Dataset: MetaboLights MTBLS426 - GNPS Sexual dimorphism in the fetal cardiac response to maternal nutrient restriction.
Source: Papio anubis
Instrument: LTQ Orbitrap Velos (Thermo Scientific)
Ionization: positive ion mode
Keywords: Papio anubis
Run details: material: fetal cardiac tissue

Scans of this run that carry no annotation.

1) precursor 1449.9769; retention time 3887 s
599.6068 100 | 847.6063 25 | 848.6757 34 | 849.6200 44 | 850.5854 24 | 874.5994 32 | 875.6367 54 | 876.6477 59 | 877.5951 26 | 1432.2128 32

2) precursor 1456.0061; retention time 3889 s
601.5994 100 | 602.6802 59 | 807.8737 33 | 855.7366 43 | 856.6155 32 | 857.6637 54 | 873.6163 44 | 1420.0693 37 | 1437.5686 41 | 1438.2527 65

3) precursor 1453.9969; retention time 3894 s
599.5956 61 | 600.6145 43 | 601.6053 100 | 602.7338 98 | 603.7419 37 | 826.7897 16 | 844.9059 15 | 854.7489 13 | 1356.4330 16 | 1436.3755 35

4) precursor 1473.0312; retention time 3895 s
575.3604 1 | 599.6279 42 | 600.6155 37 | 601.6725 1 | 855.6709 2 | 856.6832 3 | 873.5680 96 | 874.5676 100

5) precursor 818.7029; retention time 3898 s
124.9996 3 | 184.0730 100 | 185.0766 24 | 186.0774 15 | 187.0807 1

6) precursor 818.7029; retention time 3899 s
184.0137 100 | 184.9888 36 | 186.0059 18 | 187.0419 2 | 550.3937 1 | 759.7950 2 | 800.8442 23

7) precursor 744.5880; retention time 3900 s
184.0267 100 | 184.9265 4 | 311.3213 51 | 406.4446 1 | 480.5125 2 | 504.4542 7 | 603.6529 22 | 726.7945 2 | 727.7286 5

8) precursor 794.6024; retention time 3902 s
184.0290 100 | 184.9183 5 | 186.1107 2 | 493.5164 3 | 508.5336 3 | 526.5030 8 | 652.7791 4 | 653.7442 32 | 734.8455 3 | 735.7202 18

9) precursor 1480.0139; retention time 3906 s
600.6854 88 | 706.7694 33 | 721.4290 47 | 873.6029 34 | 877.7349 41 | 879.6586 63 | 897.7655 63 | 1007.8569 73 | 1172.1865 36 | 1462.2991 100

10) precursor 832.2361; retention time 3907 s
149.0447 35 | 184.0730 100 | 221.0842 35 | 225.0426 19 | 281.0509 34 | 285.0095 33 | 299.0613 32 | 341.0174 17 | 355.0696 37 | 359.0284 16

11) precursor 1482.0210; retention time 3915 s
721.6902 21 | 748.7666 60 | 873.6376 45 | 883.7722 100 | 917.0385 24 | 1198.9562 23 | 1373.6445 40 | 1436.0560 23 | 1439.1770 23 | 1464.3652 23

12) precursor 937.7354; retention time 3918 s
104.1067 22 | 263.9970 9 | 580.3105 14 | 639.3832 100 | 676.5370 14 | 800.5291 25 | 818.5387 32 | 859.6033 16 | 860.5452 15 | 877.6129 21

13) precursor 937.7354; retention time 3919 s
637.5569 4 | 638.4677 5 | 639.4915 95 | 818.7065 4 | 859.7489 4 | 877.6871 100 | 878.7679 10 | 895.6021 13 | 919.7220 30 | 920.8618 3

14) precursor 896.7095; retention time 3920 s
197.1151 29 | 599.5641 20 | 615.4536 16 | 711.6768 41 | 836.7245 11 | 837.8337 29 | 838.7723 70 | 861.7857 100 | 878.7150 68 | 879.8717 72

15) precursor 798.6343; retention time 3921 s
184.0269 100 | 185.0022 5 | 530.5715 4 | 614.7722 19 | 615.7829 12 | 628.8246 3 | 657.7667 4 | 738.0672 4 | 738.7892 50 | 739.8019 31

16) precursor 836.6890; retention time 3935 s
184.0405 23 | 448.4906 18 | 549.6061 9 | 563.6500 18 | 565.6061 10 | 651.6807 37 | 776.9905 9 | 777.7935 100 | 818.8647 9 | 819.9037 23

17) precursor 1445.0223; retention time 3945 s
719.8131 62 | 833.4500 72 | 836.6287 45 | 860.6309 60 | 1085.2288 51 | 1179.8090 54 | 1333.4829 65 | 1390.3735 61 | 1408.7113 47 | 1427.1995 100

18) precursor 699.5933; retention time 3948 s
269.3089 6 | 357.3470 48 | 375.3260 15 | 385.3943 2 | 411.4900 2 | 429.3884 100 | 447.4435 2 | 681.7126 39

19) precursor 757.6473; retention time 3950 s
184.0581 100 | 185.1075 9 | 393.4315 4 | 616.9436 24 | 633.5931 7 | 698.7360 18 | 699.8511 39 | 721.9207 5 | 739.1739 9 | 739.8967 15

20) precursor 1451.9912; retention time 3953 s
599.7288 90 | 601.7395 95 | 849.6345 94 | 850.6969 100 | 851.7235 55 | 852.7311 48 | 874.7352 79 | 875.6818 63 | 876.6478 87 | 1434.3368 57

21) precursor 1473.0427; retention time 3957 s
593.4401 2 | 599.7250 39 | 600.7452 34 | 622.7864 2 | 855.7037 2 | 856.7014 5 | 857.5682 2 | 873.6475 100 | 874.6195 81 | 952.8633 2

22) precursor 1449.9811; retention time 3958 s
575.6527 38 | 577.6072 21 | 599.7672 33 | 601.6394 26 | 823.7129 7 | 849.5845 71 | 851.6100 45 | 873.6282 59 | 875.6201 100 | 1432.1807 11

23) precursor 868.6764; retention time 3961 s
183.9793 100 | 502.4094 2 | 683.7679 8 | 685.7289 2 | 727.8596 4 | 809.7703 2 | 810.8758 2 | 838.6038 2 | 850.0098 3 | 850.8276 5

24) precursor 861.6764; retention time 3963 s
197.0569 100 | 651.8438 30 | 665.7994 44 | 677.8575 42 | 737.6833 29 | 779.8421 34 | 802.8087 54 | 829.9197 84 | 830.8881 43 | 843.9624 45

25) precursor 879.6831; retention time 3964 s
95.0851 5 | 104.1067 7 | 135.1167 4 | 184.0730 100 | 185.0767 15 | 197.0806 49 | 696.5475 8 | 802.5262 6 | 820.5318 6 | 879.6840 24

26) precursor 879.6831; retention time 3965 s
196.9582 9 | 595.7001 8 | 641.5613 10 | 738.7994 20 | 748.7850 19 | 762.8098 8 | 820.6873 19 | 821.7074 11 | 847.8130 79 | 861.8320 100

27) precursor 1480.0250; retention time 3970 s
602.7363 34 | 603.7394 53 | 604.6341 21 | 875.8152 26 | 876.8116 47 | 877.7045 92 | 878.7214 100 | 879.5739 51 | 897.5610 15 | 1462.6470 14

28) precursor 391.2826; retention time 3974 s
113.0703 25 | 149.0015 100 | 166.9939 24 | 195.1919 1 | 261.1143 11 | 279.1858 82 | 373.4345 4

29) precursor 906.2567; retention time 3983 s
149.0447 45 | 221.0841 66 | 225.0426 36 | 281.0509 43 | 285.0095 26 | 299.0612 41 | 341.0173 65 | 355.0696 100 | 359.0284 73 | 429.0880 30

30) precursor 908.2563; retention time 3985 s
149.0445 100 | 184.0731 38 | 221.0840 73 | 225.0425 61 | 281.0509 56 | 285.0090 54 | 299.0612 42 | 341.0174 43 | 355.0695 35 | 359.0287 60
